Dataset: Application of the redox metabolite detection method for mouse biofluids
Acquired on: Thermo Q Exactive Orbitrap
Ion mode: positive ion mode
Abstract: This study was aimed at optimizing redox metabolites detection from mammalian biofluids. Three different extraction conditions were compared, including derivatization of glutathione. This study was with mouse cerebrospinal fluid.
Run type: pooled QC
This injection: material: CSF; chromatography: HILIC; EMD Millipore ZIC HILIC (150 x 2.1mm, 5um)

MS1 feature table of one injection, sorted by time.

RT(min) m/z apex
2.22 193.002 3.1e4
2.22 199.217 3.0e4
2.22 123.080 3.0e4
2.22 600.467 2.5e4
2.22 150.128 2.4e4
2.25 317.149 3.2e4
2.25 752.513 3.1e4
2.25 205.137 2.9e4
2.27 181.059 3.5e4
2.27 224.186 2.8e4
2.27 472.363 2.6e4
2.27 279.180 2.6e4
2.27 539.163 2.5e4
2.30 247.226 3.5e4
2.30 417.039 2.8e4
2.30 197.154 2.7e4
2.30 439.382 2.3e4
2.30 304.205 2.3e4
2.32 444.308 3.9e4
2.32 173.119 3.7e4
2.32 629.553 2.8e4
2.32 221.074 2.8e4
2.32 198.113 2.8e4
2.32 517.388 2.6e4
2.32 120.089 2.3e4
2.35 710.627 3.8e4
2.35 211.169 3.5e4
2.35 384.253 2.6e4
2.35 173.154 2.6e4
2.35 200.201 2.4e4
2.38 251.085 3.8e4
2.38 212.164 3.6e4
2.38 143.118 3.2e4
2.38 230.175 2.7e4
2.40 122.060 2.9e4
2.40 417.376 2.7e4
2.40 199.217 2.2e4
2.43 158.118 3.4e4
2.43 736.542 3.2e4
2.43 410.186 2.8e4
2.43 211.200 2.6e4
2.45 436.304 3.6e4
2.45 237.097 3.6e4
2.45 223.052 3.1e4
2.48 143.107 3.5e4
2.48 240.142 3.4e4
2.48 131.118 2.9e4
2.48 181.122 2.5e4
2.48 154.134 2.3e4
2.50 142.086 2.8e4
2.50 223.064 2.6e4
2.50 242.094 2.5e4
2.55 212.149 3.4e4
2.55 127.075 2.1e4
2.58 685.615 3.8e4
2.58 118.086 3.4e4
2.58 237.105 3.3e4
2.58 294.122 3.3e4
2.58 346.310 3.0e4
2.58 427.959 2.9e4
2.58 266.914 2.7e4
2.58 483.408 2.3e4
2.58 88.112 1.9e4
2.60 835.756 3.3e4
2.60 339.180 3.2e4
2.60 169.086 2.7e4
2.60 658.509 2.6e4
2.63 195.057 3.8e4
2.63 199.071 3.3e4
2.65 200.201 2.9e4
2.65 139.075 2.7e4
2.65 411.179 2.5e4
2.65 153.102 2.2e4
2.68 126.128 2.1e4
2.68 198.112 2.0e4
2.70 374.924 2.8e4
2.70 159.100 2.7e4
2.70 127.112 2.7e4
2.70 179.997 2.6e4
2.70 296.243 2.6e4
2.70 450.369 2.1e4
2.73 169.097 3.6e4
2.73 191.128 3.4e4
2.73 107.070 3.0e4
2.73 305.171 2.8e4
2.73 806.721 2.7e4
2.73 337.143 2.6e4
2.73 356.221 2.5e4
2.75 478.388 2.8e4
2.75 138.055 2.8e4
2.75 626.534 2.2e4
2.78 229.032 3.0e4
2.78 172.097 2.9e4
2.78 926.813 2.5e4
2.78 178.131 2.3e4
2.78 170.165 2.1e4
2.80 846.752 3.3e4
2.80 839.786 2.8e4
2.80 294.263 2.2e4
2.83 811.756 3.2e4
2.83 226.080 2.6e4
2.83 224.185 2.4e4
2.83 872.767 2.3e4
2.85 196.154 3.3e4
2.85 665.465 2.6e4
2.85 154.086 2.6e4
2.85 340.268 2.5e4
2.85 150.128 2.1e4
2.85 278.247 2.0e4
2.85 144.102 2.0e4
2.88 183.102 3.7e4
2.88 235.154 3.5e4
2.88 165.113 2.8e4
2.90 188.055 3.6e4
2.90 306.300 3.4e4
2.90 185.092 3.2e4
2.90 142.086 2.8e4
2.90 151.012 2.4e4
2.93 792.705 4.0e4
2.93 139.087 2.1e4
2.95 629.554 3.5e4
2.95 279.180 3.3e4
2.95 251.123 3.2e4
2.95 317.149 3.1e4
2.95 461.272 2.8e4
2.95 242.284 2.7e4
2.95 892.829 2.7e4
2.95 256.175 2.6e4
2.95 288.253 2.6e4
2.95 135.080 2.4e4
2.95 185.201 2.4e4
2.95 200.201 2.3e4
2.95 111.055 2.2e4
2.95 172.141 2.2e4
3.00 278.269 3.5e4
3.00 853.801 3.4e4
3.00 782.721 3.1e4
3.00 514.931 3.1e4
3.00 249.206 2.9e4
3.00 159.100 2.8e4
3.00 251.070 2.7e4
3.00 866.811 2.7e4
3.00 127.075 2.0e4
3.03 74.060 2.7e4
3.03 736.541 2.6e4
3.03 275.258 2.5e4
3.03 780.705 2.4e4
3.05 139.018 4.0e4
3.05 247.226 3.1e4
3.05 144.066 2.8e4
3.05 738.659 2.6e4
3.05 339.311 2.2e4
3.08 208.154 3.1e4
3.08 193.002 2.6e4
3.10 256.092 3.8e4
3.10 118.065 3.0e4
3.10 91.054 2.7e4
3.10 126.103 2.4e4
3.10 103.956 2.3e4
3.13 353.937 3.8e4
3.13 173.119 3.7e4
3.13 124.039 3.0e4
3.13 198.112 2.9e4
3.13 376.060 2.8e4
3.13 123.080 2.5e4
3.13 168.946 2.2e4
3.13 293.195 2.2e4
3.15 865.802 3.6e4
3.15 504.887 3.4e4
3.15 466.410 2.3e4
3.15 116.016 2.0e4
3.18 144.175 3.3e4
3.18 138.103 2.9e4
3.18 471.105 2.6e4
3.18 138.055 2.2e4
3.20 208.191 2.9e4
3.20 294.264 2.5e4
3.20 270.279 2.5e4
3.23 196.126 2.5e4
3.23 866.812 2.3e4
3.26 170.118 3.8e4
3.26 125.096 3.2e4
3.26 657.584 3.1e4
3.26 574.494 3.0e4
3.26 154.050 2.8e4
3.26 686.199 2.5e4
3.28 422.337 4.0e4
3.28 682.596 3.3e4
3.28 411.179 2.7e4
3.31 835.756 3.5e4
3.31 445.120 2.7e4
3.31 934.873 2.5e4
3.31 143.154 2.4e4
3.31 278.247 2.3e4
3.33 926.813 3.5e4
3.33 417.376 2.9e4
3.33 444.404 2.8e4
3.33 141.102 2.0e4
3.36 135.080 2.6e4
3.36 346.310 2.6e4
3.36 128.071 2.4e4
3.36 275.164 2.4e4
3.38 880.825 3.7e4
3.38 863.786 3.0e4
3.38 358.980 3.0e4
3.38 892.829 2.8e4
3.38 445.332 2.2e4
3.41 99.055 2.8e4
3.41 115.075 2.7e4
3.41 122.060 2.6e4
3.43 139.075 2.6e4
3.43 459.415 2.3e4
3.46 780.706 3.3e4
3.46 208.191 2.9e4
3.46 880.873 2.8e4
3.46 384.253 2.3e4
3.46 229.199 2.2e4
3.46 319.284 2.2e4
3.48 502.040 3.5e4
3.48 496.420 3.4e4
3.48 289.273 3.0e4
3.48 356.221 2.7e4
3.48 228.101 2.6e4
3.48 832.238 2.4e4
3.48 741.678 2.0e4
3.51 858.895 3.8e4
3.51 187.071 3.4e4
3.51 853.801 3.2e4
3.51 312.228 3.1e4
3.51 185.117 3.0e4
3.51 293.196 2.5e4
3.51 172.141 2.3e4
3.53 392.118 3.3e4
3.53 238.180 2.4e4
3.56 752.513 3.9e4
3.56 456.917 3.0e4
3.56 116.071 2.9e4
3.56 239.128 2.5e4
3.56 713.647 2.2e4
3.58 221.138 3.0e4
3.58 235.154 2.8e4
3.58 196.126 2.4e4
3.58 352.305 2.1e4
3.58 127.123 1.9e4
3.58 252.159 1.8e4
3.60 376.305 2.2e4
3.63 222.097 2.8e4
3.63 159.100 2.8e4
3.63 738.659 2.3e4
3.63 144.102 1.8e4
3.65 475.952 3.8e4
3.65 91.054 2.7e4
3.65 279.180 2.4e4
3.68 173.154 3.0e4
3.68 782.720 2.5e4
3.70 149.071 2.9e4
3.70 600.467 2.9e4
3.70 180.159 2.6e4
3.70 223.063 2.4e4
3.73 869.942 3.0e4
3.73 158.190 2.8e4
3.73 461.272 2.2e4
3.73 459.988 2.1e4
3.73 199.133 1.9e4
3.78 142.086 2.5e4
3.78 166.107 2.0e4
3.80 95.060 2.5e4
3.80 150.128 2.2e4
3.80 74.060 2.2e4
3.80 90.658 1.7e4
3.82 471.105 3.3e4
3.82 122.060 3.1e4
3.82 191.128 2.8e4
3.82 527.434 2.6e4
3.82 539.163 2.5e4
3.82 249.206 2.1e4
3.85 404.235 3.0e4
3.85 251.070 2.8e4
3.85 170.165 2.4e4
3.85 425.364 2.4e4
3.85 138.055 2.0e4
3.85 160.181 2.0e4
3.87 224.185 3.0e4
3.87 287.221 2.9e4
3.87 126.091 2.8e4
3.87 122.096 2.6e4
3.87 189.123 2.6e4
3.87 396.979 2.2e4
3.87 230.175 2.0e4
3.87 344.227 1.9e4
3.90 459.974 3.6e4
3.90 177.055 3.2e4
3.90 189.148 2.5e4
3.90 898.783 2.4e4
3.90 880.825 2.0e4
3.92 535.265 3.1e4
3.92 445.120 2.8e4
3.92 118.065 2.4e4
3.95 425.287 3.2e4
3.95 490.400 2.6e4
3.97 830.901 3.5e4
3.97 872.767 2.6e4
4.00 874.898 2.6e4
4.00 154.086 2.6e4
4.00 366.321 2.2e4
4.00 79.021 2.2e4
4.02 300.201 2.8e4
4.02 235.154 2.5e4
4.05 223.063 2.8e4
4.05 220.182 2.7e4
4.05 109.101 2.2e4
4.05 193.002 2.1e4
4.07 474.009 4.0e4
4.07 797.740 3.2e4
4.07 143.118 2.5e4
4.07 74.079 2.4e4
4.07 173.201 2.4e4
4.07 835.755 2.4e4
4.07 229.199 2.3e4
4.09 343.113 3.5e4
4.09 792.705 2.9e4
4.09 333.299 2.9e4
4.09 600.467 2.7e4
4.09 127.112 2.4e4
4.12 853.801 3.7e4
4.12 124.039 3.4e4
4.12 241.059 3.3e4
4.12 760.219 2.8e4
4.12 305.171 2.5e4
4.12 448.350 2.4e4
4.12 221.074 2.4e4
4.12 428.336 2.1e4
4.14 251.046 3.7e4
4.14 126.103 3.0e4
4.14 252.159 2.9e4
4.17 621.439 3.9e4
4.17 211.169 3.7e4
4.17 782.721 3.1e4
4.17 312.228 3.1e4
4.17 74.113 2.9e4
4.17 377.326 2.4e4
4.17 527.435 2.3e4
4.17 270.279 2.2e4
4.17 908.856 2.2e4
4.19 172.060 3.8e4
4.19 865.802 3.5e4
4.19 616.477 3.4e4
4.19 821.740 3.2e4
4.19 926.813 3.0e4
4.19 356.221 2.7e4
4.19 288.253 2.3e4
4.22 200.201 3.4e4
4.22 165.113 2.8e4
4.22 890.813 2.8e4
4.22 123.080 2.4e4
4.22 811.755 2.4e4
4.22 172.141 2.3e4
4.22 138.103 2.0e4
4.24 863.787 3.2e4
4.24 846.752 3.1e4
4.24 522.281 3.1e4
4.24 294.263 3.0e4
4.24 339.180 2.4e4
4.27 157.097 3.8e4
4.27 136.076 2.6e4
4.27 445.332 2.6e4
4.29 362.210 3.5e4
4.29 809.740 3.1e4
4.29 411.179 2.9e4
4.29 293.195 2.9e4
4.29 226.097 2.6e4
4.29 686.200 2.4e4
4.32 205.137 3.6e4
4.32 710.627 2.9e4
4.32 247.226 2.8e4
4.32 417.376 2.8e4
4.32 150.128 2.6e4
4.32 203.143 2.1e4
4.34 122.096 3.1e4
4.34 183.149 2.8e4
4.34 461.272 2.6e4
4.34 738.659 2.5e4
4.34 256.175 2.3e4
4.37 685.615 2.7e4
4.37 839.786 2.6e4
4.37 478.388 2.6e4
4.37 880.875 2.6e4
4.37 466.410 2.5e4
4.37 191.128 2.4e4
4.37 891.817 2.2e4
4.37 224.185 2.2e4
4.37 142.086 2.1e4
4.37 212.164 2.1e4
4.39 665.465 3.8e4
4.39 766.690 3.5e4
4.39 206.067 3.5e4
4.39 410.186 3.3e4
4.39 118.086 3.1e4
4.39 480.233 3.0e4
4.39 432.387 2.9e4
